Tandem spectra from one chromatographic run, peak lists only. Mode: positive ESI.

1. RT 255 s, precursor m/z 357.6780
84.080:15 93.070:8 112.115:11 119.085:12 121.102:10 128.077:10 133.101:9 139.084:9 146.062:52 149.100:9 151.042:8 153.969:8 154.115:9 166.123:29 184.134:100 185.143:9 192.075:11 196.171:8 202.091:8 258.149:8 258.164:17 298.179:13

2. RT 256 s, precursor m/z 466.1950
104.108:56 125.000:2 184.074:100 185.078:4 209.119:3 448.208:6

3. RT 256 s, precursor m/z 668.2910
146.061:5 186.125:7 214.120:9 274.120:29 275.130:4 292.132:20 293.121:8 310.143:12 341.161:5 359.165:13 359.180:16 392.158:6 410.178:6 441.718:5 455.194:100 456.204:19 488.283:9 501.834:6 564.253:7 650.296:6 651.278:20 652.280:17

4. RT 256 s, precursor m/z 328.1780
84.080:19 93.071:3 109.103:4 154.090:5 156.103:2 181.123:2 188.131:2 204.980:10 204.996:2 250.180:4 268.191:100 269.191:7 269.205:8 274.181:3 310.196:3 310.212:5

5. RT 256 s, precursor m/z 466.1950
86.098:2 104.108:53 108.088:3 109.034:2 114.092:2 184.074:100 185.082:4 209.115:2 210.152:2 219.078:3 322.250:5 387.113:3 448.210:6 449.226:2

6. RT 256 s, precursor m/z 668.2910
146.061:13 215.125:11 274.120:26 292.124:10 292.136:17 293.108:13 310.144:12 341.170:9 359.166:10 359.187:16 393.150:15 397.206:13 455.198:100 456.197:9 488.284:14 541.135:10 564.241:9 582.258:9 651.294:34 652.269:17 652.291:12 668.281:22

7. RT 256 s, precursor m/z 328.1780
84.082:15 154.084:2 204.981:7 250.183:3 268.192:100 269.196:11 310.201:7

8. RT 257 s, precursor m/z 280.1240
77.039:7 91.053:3 91.059:3 105.072:6 120.082:100 121.086:5 133.100:26 133.112:3 134.101:3 134.108:3 145.094:4 146.096:4 159.104:9 174.129:22 176.140:2 201.049:5 202.052:3 220.134:43 221.134:5 221.142:2 234.189:2 238.143:12

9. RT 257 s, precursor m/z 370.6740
70.064:21 87.078:21 91.057:24 105.067:22 105.073:22 107.088:32 115.088:16 123.043:20 133.105:26 135.071:22 136.074:40 146.063:83 158.093:45 159.101:22 165.058:27 175.121:76 194.157:65 201.097:100 305.161:32 305.173:22 320.168:30 320.185:17

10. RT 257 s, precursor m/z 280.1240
77.040:7 79.055:4 105.070:8 120.081:100 121.084:7 132.082:3 133.101:25 150.130:4 158.097:4 159.103:4 159.112:5 160.075:2 172.118:3 174.125:16 174.134:16 176.146:3 202.051:7 220.133:42 221.140:6 238.141:10 238.148:5 262.183:9

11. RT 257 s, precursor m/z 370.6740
70.065:31 91.053:22 105.070:37 107.088:28 109.102:39 118.068:25 133.101:38 133.108:20 135.067:31 146.061:68 149.098:20 151.118:28 159.100:54 159.109:22 165.054:27 175.121:80 194.154:40 194.162:20 201.092:43 201.100:100 305.166:37 320.175:21

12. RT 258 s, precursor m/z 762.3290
156.078:18 376.165:7 420.188:3 546.243:2 701.300:14 702.310:2 719.316:24 726.322:3 744.334:100 745.340:44

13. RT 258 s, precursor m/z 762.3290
156.076:14 376.162:7 701.301:20 701.327:5 702.307:3 719.315:30 726.318:4 744.335:100 745.338:37

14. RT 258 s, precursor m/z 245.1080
77.042:36 79.055:62 83.088:67 91.056:16 97.101:87 98.106:12 105.059:15 107.050:36 107.086:100 108.091:13 112.109:13 115.054:20 116.061:14 117.071:16 120.083:12 121.068:33 125.095:42 141.069:13 142.083:16 157.109:20 159.091:15 202.069:25

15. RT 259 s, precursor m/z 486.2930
114.092:36 196.169:3 209.168:3 210.154:6 227.178:7 228.159:67 229.162:5 242.138:4 245.187:8 245.198:3 323.239:6 340.256:3 341.243:100 342.241:6 342.253:16 355.219:3 355.232:3 358.278:2 451.293:2 468.305:10 468.321:3

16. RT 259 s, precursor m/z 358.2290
72.081:3 84.043:3 93.072:5 95.086:3 107.086:3 118.067:6 121.104:3 131.087:4 138.131:5 142.120:3 146.061:6 166.123:48 184.134:100 185.132:2 185.140:3 202.142:3 207.063:2 240.161:4 243.035:3 258.169:5 259.175:4 276.188:6

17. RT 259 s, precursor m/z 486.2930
114.091:32 196.167:3 196.179:2 210.149:7 227.177:5 228.160:66 229.163:3 229.173:3 242.139:5 245.187:10 323.237:7 324.235:2 337.223:2 340.255:4 341.244:100 342.249:15 342.262:3 355.225:7 358.271:5 450.294:2 450.310:2 468.309:9

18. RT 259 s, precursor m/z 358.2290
71.052:6 93.070:6 114.087:4 121.103:5 122.104:4 135.085:5 138.132:4 147.062:5 149.025:7 166.126:31 167.130:5 169.001:4 184.134:100 185.124:4 185.138:8 222.149:5 225.023:20 258.170:13 258.186:5 271.052:6 276.183:16 276.195:4

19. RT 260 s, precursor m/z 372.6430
79.058:5 93.069:7 107.088:7 110.072:79 111.076:6 118.064:5 118.073:4 119.089:5 121.099:5 132.080:4 136.076:13 146.062:13 149.099:6 156.078:100 157.079:6 175.092:5 178.123:21 179.128:5 196.133:6 203.083:8 283.064:8 341.124:4

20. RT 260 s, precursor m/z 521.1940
110.073:21 111.071:4 120.081:4 136.076:4 145.069:4 146.060:5 156.079:100 250.150:4 325.050:4 341.137:5 376.153:7 376.169:5 377.170:5 477.225:5

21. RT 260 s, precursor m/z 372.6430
79.056:10 93.068:15 95.087:10 105.072:10 107.050:9 107.088:7 110.072:100 118.067:11 121.107:6 136.074:8 146.056:8 146.066:17 149.098:8 154.125:7 156.078:93 178.124:13 196.139:7 203.082:13 203.095:9 216.077:9 283.069:7 297.136:7

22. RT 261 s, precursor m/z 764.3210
110.075:2 156.077:9 420.189:19 421.190:3 446.193:1 565.241:4 566.239:1 566.262:1 664.308:1 702.289:1 746.337:1 747.326:1 764.325:100

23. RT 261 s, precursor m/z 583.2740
545.751:77 566.295:100

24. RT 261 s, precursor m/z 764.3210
110.073:1 156.078:9 319.142:1 345.145:1 408.674:1 420.190:24 421.190:2 565.236:3 565.256:1 566.237:1 746.304:1 746.333:2 764.324:100

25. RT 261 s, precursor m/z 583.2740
483.145:90 525.290:100

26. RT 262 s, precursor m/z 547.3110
87.047:4 89.059:62 99.053:3 104.106:5 117.078:2 117.096:5 133.087:100 150.100:4 177.109:14 177.119:4 178.122:2 188.070:3 190.006:2 213.161:5 233.110:3 283.071:3 335.213:3 335.259:2 336.163:3 385.973:5 413.129:3 547.317:16

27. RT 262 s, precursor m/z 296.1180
114.090:8 125.061:13 128.149:17 137.096:7 151.086:7 158.115:7 159.112:7 160.072:7 162.109:7 169.075:9 173.101:7 186.129:7 191.109:9 192.102:8 197.042:100 198.050:22 209.059:7 214.079:7 214.092:11 215.083:8 236.089:8 296.117:12

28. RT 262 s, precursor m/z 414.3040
100.112:89 114.092:100 117.137:5 117.146:5 138.126:6 147.091:7 166.121:20 196.171:14 213.196:16 213.204:6 265.229:75 266.210:11 266.229:15 273.077:12 279.216:9 282.256:30 283.241:23 378.310:65 379.310:7 396.321:86 396.334:35 397.326:35

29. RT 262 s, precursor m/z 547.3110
85.032:3 87.044:3 89.061:89 99.043:4 131.072:11 133.087:100 134.093:8 177.104:5 177.114:14 178.130:3 184.071:7 200.204:3 303.088:3 385.974:5 385.990:3 412.103:2 428.263:2 437.211:3 478.270:3 520.750:4 529.168:3 547.306:5

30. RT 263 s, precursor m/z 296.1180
79.998:10 81.072:10 118.069:9 119.087:8 121.064:8 125.061:7 125.070:14 133.101:10 137.105:9 147.124:10 153.025:9 176.107:7 178.052:9 192.106:20 196.072:7 196.086:16 197.044:100 198.045:9 205.152:7 214.087:34 237.007:7 278.217:7

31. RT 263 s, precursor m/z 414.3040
100.113:100 114.094:90 117.139:18 132.101:9 166.120:21 191.086:12 196.173:11 213.199:32 265.228:98 266.235:11 273.077:14 279.203:11 282.257:40 283.244:32 357.025:12 359.149:11 378.310:80 378.327:26 379.318:22 396.323:67 397.312:16 397.332:18

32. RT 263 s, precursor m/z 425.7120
114.056:15 114.094:19 120.067:18 129.103:53 135.069:15 136.077:38 146.061:100 150.094:29 155.082:24 167.117:57 167.125:19 185.129:32 195.116:23 196.131:19 211.129:18 211.141:20 227.179:23 249.198:84 267.207:22 274.153:20 285.166:19 290.150:21

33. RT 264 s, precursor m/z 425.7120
72.081:20 114.092:100 129.105:62 136.075:34 146.060:89 147.119:18 150.094:24 155.080:30 167.114:36 167.125:28 168.108:17 185.130:37 196.136:23 211.140:39 227.175:62 249.193:52 267.209:19 274.161:28 277.196:39 285.172:36 290.149:23 295.200:23

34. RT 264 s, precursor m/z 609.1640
301.071:100 302.075:10 463.123:20 464.129:4

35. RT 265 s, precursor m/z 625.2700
120.080:17 120.087:5 146.061:6 146.067:2 149.093:2 178.123:21 206.118:100 207.116:4 207.128:3 221.092:75 222.104:3 317.061:2 317.072:6 341.251:2 426.209:14 608.444:2 625.266:5

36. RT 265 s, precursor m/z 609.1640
301.071:100 302.076:12 463.124:19 464.126:3

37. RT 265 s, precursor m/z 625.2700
120.081:20 120.088:6 146.062:5 149.098:3 178.123:35 179.124:2 206.118:100 207.120:7 207.126:2 221.093:88 222.093:8 317.063:3 317.079:3 326.220:2 351.168:2 426.208:10 427.204:5 608.433:2 625.266:5

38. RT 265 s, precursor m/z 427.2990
114.092:100 115.094:6 131.116:7 138.089:7 138.096:11 149.096:3 156.079:10 166.122:6 167.117:4 184.131:9 226.194:6 227.176:66 228.158:6 228.170:8 228.181:3 235.115:4 244.195:4 244.206:10 274.121:3 279.204:7 410.129:3 410.302:4

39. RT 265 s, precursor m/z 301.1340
91.055:7 93.074:8 96.049:3 107.087:7 111.043:5 117.071:5 119.086:5 120.084:3 121.100:9 131.087:5 135.118:7 145.066:4 145.100:3 145.109:3 153.124:4 159.106:4 163.120:3 220.134:6 258.056:32 259.060:3 286.049:100 287.054:12

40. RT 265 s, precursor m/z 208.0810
77.045:11 84.958:28 84.963:27 105.074:11 109.083:9 117.071:9 141.056:8 150.029:9 152.062:22 153.070:9 165.072:44 166.076:7 167.089:13 180.092:8 190.077:7 191.065:7 191.075:24 192.081:31 193.089:100 193.100:28 194.096:11 206.096:10

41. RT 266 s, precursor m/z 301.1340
79.053:2 91.056:3 107.050:3 107.086:3 111.044:2 111.121:2 121.102:4 135.116:2 145.102:3 163.111:4 163.119:2 209.126:3 209.180:4 248.135:3 256.166:3 258.031:2 258.054:31 259.062:6 284.168:4 286.017:2 286.047:100 287.053:20

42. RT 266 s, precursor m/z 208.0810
84.958:39 84.964:32 108.075:9 119.094:10 120.084:9 121.026:10 122.030:9 130.080:8 151.054:7 152.053:9 152.061:8 163.111:14 165.074:15 166.070:11 166.084:9 175.100:10 179.095:8 191.076:7 192.082:30 193.088:100 194.093:11 206.099:13

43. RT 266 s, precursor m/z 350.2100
90.057:22 100.082:39 107.050:28 107.086:35 108.030:36 119.090:63 134.103:25 135.084:86 144.105:26 145.072:28 149.029:32 158.089:24 179.035:24 196.080:34 209.164:25 210.130:31 268.166:22 289.158:23 310.146:26 333.183:73 333.212:37 350.212:100

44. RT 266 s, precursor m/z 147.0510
77.039:12 79.063:8 91.052:26 91.059:21 92.053:5 103.055:16 105.068:7 107.051:100 107.079:4 108.053:5 108.059:4 115.053:6 117.066:8 119.085:12 128.064:10 129.066:6 131.050:30 131.060:9 132.052:11 132.060:29 132.071:10 132.085:8

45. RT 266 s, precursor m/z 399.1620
89.059:22 89.067:10 97.086:10 99.080:16 109.074:12 114.093:9 131.081:28 133.089:25 147.081:18 193.076:11 194.153:10 211.082:50 241.122:100 241.135:21 242.128:16 248.195:9 265.136:12 278.135:11 292.196:15 328.122:14 381.170:20 381.185:10

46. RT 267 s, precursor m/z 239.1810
55.054:9 66.989:3 83.086:20 84.089:5 91.053:6 93.072:4 100.110:10 100.117:40 101.116:3 105.079:4 109.071:3 112.113:100 113.118:5 116.063:3 140.034:3 157.132:37 158.139:6 158.148:3 166.041:4 166.063:4 180.080:4 194.110:4

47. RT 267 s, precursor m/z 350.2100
114.092:57 117.070:24 131.082:32 135.081:100 135.093:57 190.129:28 191.159:33 202.160:35 204.142:26 207.015:22 209.046:26 214.156:23 222.147:25 227.070:30 268.206:27 275.091:31 279.123:22 280.148:29 290.190:26 291.166:32 309.185:42 332.243:27

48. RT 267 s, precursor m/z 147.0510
77.041:22 79.051:16 79.057:20 91.053:68 91.062:36 105.071:17 107.050:100 107.058:20 109.060:18 115.050:15 115.056:27 117.065:17 119.042:28 119.060:13 119.083:27 128.060:61 128.072:23 129.067:15 129.075:16 131.054:72 132.055:47 132.084:16

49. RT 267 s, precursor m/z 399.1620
70.066:8 89.063:14 99.081:12 101.059:9 107.095:13 114.095:10 131.082:35 133.087:9 147.045:10 147.079:8 147.086:9 153.111:9 159.082:26 159.118:9 193.068:9 195.113:14 223.100:9 241.123:100 241.137:17 242.128:14 381.180:8 399.164:12

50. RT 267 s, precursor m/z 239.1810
75.056:23 75.066:5 83.085:19 83.090:13 93.070:5 95.089:6 100.114:100 105.069:6 105.076:5 107.083:7 112.110:56 112.117:93 133.100:4 140.109:12 157.084:16 157.096:5 157.135:90 170.070:5 181.082:6 212.085:5 221.167:5 225.118:7

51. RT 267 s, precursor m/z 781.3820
721.355:100 722.358:45 781.388:23

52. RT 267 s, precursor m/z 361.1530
68.053:4 84.083:10 91.054:4 96.044:4 110.096:34 110.102:12 118.066:12 120.062:4 120.082:4 129.101:12 129.110:8 136.075:12 136.083:6 138.092:100 139.092:4 139.102:5 146.061:29 155.078:7 156.082:4 217.130:5 274.156:5 290.151:8

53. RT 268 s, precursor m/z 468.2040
100.117:3 104.105:9 104.112:8 108.045:10 108.081:4 120.082:3 126.052:16 126.059:23 126.068:3 182.086:3 184.076:27 207.066:10 207.083:4 207.122:4 208.131:19 208.140:15 226.148:4 350.123:8 432.202:57 433.206:22 450.213:100 451.210:13

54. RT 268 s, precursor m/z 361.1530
84.046:2 84.080:5 84.086:4 91.057:7 96.047:4 107.054:2 110.070:2 110.099:23 118.066:6 129.105:18 129.114:3 136.077:14 138.092:100 139.096:8 140.105:4 146.061:21 155.087:2 201.103:2 217.134:3 236.113:2 290.152:9 292.171:2

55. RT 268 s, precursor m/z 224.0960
95.044:4 97.971:4 101.956:2 102.014:4 103.060:2 104.048:3 105.058:16 106.070:3 123.068:100 124.053:18 124.070:8 124.079:4 133.102:8 136.119:3 137.096:2 150.091:2 151.115:2 158.064:3 178.124:5

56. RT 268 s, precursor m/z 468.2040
98.059:4 104.106:6 108.040:3 108.048:4 110.076:3 110.100:4 126.056:47 184.076:8 207.066:15 208.129:18 208.140:18 209.124:3 279.115:4 337.243:3 350.123:5 355.168:7 432.203:69 433.202:13 433.221:7 450.214:100 451.218:18 451.244:4

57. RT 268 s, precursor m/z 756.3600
129.066:27 146.060:20 156.076:5 266.182:8 284.186:18 292.130:49 293.135:7 430.180:8 447.204:6 473.199:19 473.212:9 474.203:5 474.223:5 575.311:100 576.306:12 576.324:13 592.249:5 592.265:7 713.349:13 738.378:5 739.300:6 756.351:6

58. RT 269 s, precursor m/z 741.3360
146.061:2 274.158:2 411.220:4 556.278:2 697.355:75 698.361:29 741.345:100

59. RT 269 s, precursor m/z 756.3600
129.066:22 138.102:5 146.058:7 147.077:5 156.076:6 266.180:9 292.130:45 429.200:5 447.213:7 473.204:32 474.210:5 557.295:7 575.310:100 576.309:28 592.255:9 602.266:6 696.343:6 713.353:53 738.343:8 738.363:15 739.378:6 756.361:37

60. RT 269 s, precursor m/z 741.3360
146.059:2 274.157:3 411.224:7 415.236:3 697.354:77 698.311:2 698.362:26 723.376:2 741.347:100

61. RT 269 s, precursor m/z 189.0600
77.041:17 91.058:34 105.070:41 107.049:36 115.055:37 116.062:18 127.057:29 128.063:100 131.053:79 132.053:17 132.060:33 133.066:60 141.072:34 143.049:22 145.062:18 146.073:40 152.068:18 153.067:18 160.053:65 161.068:21 171.083:44 174.069:54

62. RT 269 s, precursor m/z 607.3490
89.056:14 89.063:39 133.085:100 177.111:34 206.110:5 221.093:5 221.138:7 301.069:12 353.210:4 463.136:6 493.324:9 493.344:19 494.350:5 591.360:19

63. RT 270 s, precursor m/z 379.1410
110.070:35 110.076:17 110.097:12 118.064:9 134.103:14 135.089:15 136.084:12 138.092:100 146.059:9 156.076:33 219.134:10 231.093:10 232.160:8 241.085:13 242.089:30 246.121:9 256.113:13 257.114:14 305.120:10 319.139:10 336.230:14 362.214:14

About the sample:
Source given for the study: cover crops
Preparation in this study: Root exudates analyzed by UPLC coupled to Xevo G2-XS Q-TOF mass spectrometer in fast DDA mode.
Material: root exudate
Dataset: CoverCrop RootExudates LCMS/MS DDA
